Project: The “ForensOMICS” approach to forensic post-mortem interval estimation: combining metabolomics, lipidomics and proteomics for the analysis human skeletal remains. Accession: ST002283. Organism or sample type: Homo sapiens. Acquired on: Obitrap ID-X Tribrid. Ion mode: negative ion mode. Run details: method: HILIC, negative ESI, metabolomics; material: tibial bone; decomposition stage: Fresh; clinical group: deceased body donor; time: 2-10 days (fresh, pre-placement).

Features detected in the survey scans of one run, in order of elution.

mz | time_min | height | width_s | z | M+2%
975.710 | 4.18 | 6.6e4 | 20 | 1 | -
741.549 | 4.18 | 5.8e4 | 17 | - | -
829.511 | 4.18 | 5.3e4 | 9 | 1 | -
837.568 | 4.18 | 4.6e4 | 20 | - | -
823.464 | 4.18 | 7.8e4 | 14 | 1 | -
505.331 | 4.18 | 7.3e4 | 16 | - | -
882.597 | 4.18 | 7.0e4 | 41 | - | -
731.526 | 4.18 | 4.0e4 | 17 | - | -
783.521 | 4.18 | 4.0e4 | 14 | - | -
855.579 | 4.19 | 8.7e4 | 41 | - | -
753.578 | 4.19 | 7.4e4 | 20 | - | -
691.501 | 4.19 | 6.2e4 | 6 | 1 | -
727.484 | 4.19 | 5.1e4 | 16 | - | -
819.559 | 4.19 | 4.6e4 | 14 | - | -
724.542 | 4.20 | 6.8e4 | 15 | - | -
730.328 | 4.22 | 7.0e4 | 172 | - | -
495.367 | 4.22 | 5.7e4 | 5 | - | -
927.673 | 4.22 | 4.1e4 | 13 | - | -
797.611 | 4.22 | 1.3e5 | 9 | 1 | -
820.184 | 4.22 | 1.3e5 | 6 | 1 | 63
820.564 | 4.22 | 5.1e4 | 11 | 1 | -
793.165 | 4.23 | 1.1e5 | 6 | 1 | 94
641.461 | 4.26 | 2.1e5 | 11 | 1 | -
856.580 | 4.26 | 6.3e4 | 42 | - | -
789.586 | 4.27 | 1.9e5 | 27 | 1 | -
631.432 | 4.27 | 4.2e4 | 13 | - | -
565.345 | 4.28 | 6.0e4 | 6 | - | -
717.516 | 4.30 | 6.9e4 | 6 | 1 | -
564.342 | 4.31 | 1.6e5 | 6 | - | -
1019.699 | 4.35 | 2.3e5 | 24 | 1 | -
623.451 | 4.35 | 4.6e4 | 11 | 1 | -
658.452 | 4.36 | 7.1e4 | 18 | - | -
862.573 | 4.36 | 4.9e4 | 14 | - | -
887.585 | 4.38 | 7.3e4 | 15 | 1 | -
657.448 | 4.39 | 1.3e5 | 13 | - | -
867.578 | 4.39 | 4.4e4 | 12 | - | -
625.466 | 4.40 | 1.7e5 | 19 | 1 | 11
761.555 | 4.41 | 1.4e5 | 24 | 1 | -
507.367 | 4.41 | 6.6e4 | 7 | 1 | -
781.454 | 4.42 | 1.2e5 | 11 | 1 | -
